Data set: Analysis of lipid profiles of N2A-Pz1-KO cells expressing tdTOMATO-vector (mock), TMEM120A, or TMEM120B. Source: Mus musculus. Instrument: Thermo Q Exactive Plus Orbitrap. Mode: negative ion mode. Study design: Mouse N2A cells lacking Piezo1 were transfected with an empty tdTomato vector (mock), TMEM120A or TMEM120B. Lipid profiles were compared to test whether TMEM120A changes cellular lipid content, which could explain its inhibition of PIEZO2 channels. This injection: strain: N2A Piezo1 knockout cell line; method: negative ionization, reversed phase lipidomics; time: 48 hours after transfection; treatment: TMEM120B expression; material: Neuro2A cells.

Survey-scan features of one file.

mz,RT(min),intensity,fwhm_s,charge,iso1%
412.2762,11.36,1.1e5,4,-,-
768.5420,11.36,1.1e5,14,-,-
899.5084,11.36,9.1e4,12,-,-
313.1913,11.37,2.4e5,13,-,-
428.8735,11.37,1.8e5,17,-,-
681.4554,11.37,1.3e5,7,-,-
535.3427,11.37,1.1e5,3,-,-
340.2027,11.37,9.3e4,5,-,-
481.3320,11.37,3.8e5,7,-,-
393.2676,11.37,2.4e5,11,-,-
377.2695,11.37,1.2e5,11,-,-
401.2694,11.37,1.2e5,8,-,-
894.6864,11.37,1.1e5,8,-,-
220.0268,11.38,3.7e5,8,-,-
687.5792,11.38,1.9e5,6,-,-
413.2220,11.38,1.9e5,11,-,-
429.3006,11.38,1.3e5,10,-,-
302.2415,11.38,1.2e5,7,-,-
467.3143,11.38,1.1e5,4,-,-
388.2538,11.39,3.7e5,17,-,-
433.2562,11.39,2.8e5,8,-,-
401.3271,11.39,1.6e5,7,-,-
219.0301,11.39,1.6e5,9,-,-
535.4723,11.39,1.4e5,11,-,-
400.2547,11.39,9.5e4,5,-,-
389.2493,11.40,3.8e5,9,-,-
430.2643,11.40,3.5e5,9,-,-
535.4610,11.40,2.2e5,9,-,-
370.2782,11.40,2.0e5,11,-,-
431.3372,11.40,1.9e5,13,-,-
403.3042,11.40,1.9e5,11,-,-
430.8706,11.40,1.7e5,10,-,-
429.2678,11.40,1.7e5,9,-,-
255.4924,11.40,1.4e5,5,-,-
484.2131,11.40,1.4e5,11,-,-
943.3790,11.40,1.2e5,6,-,-
238.0375,11.40,1.2e5,21,-,-
359.2646,11.41,3.3e5,12,-,-
221.0231,11.41,3.2e5,11,-,-
893.6830,11.41,2.0e5,11,-,-
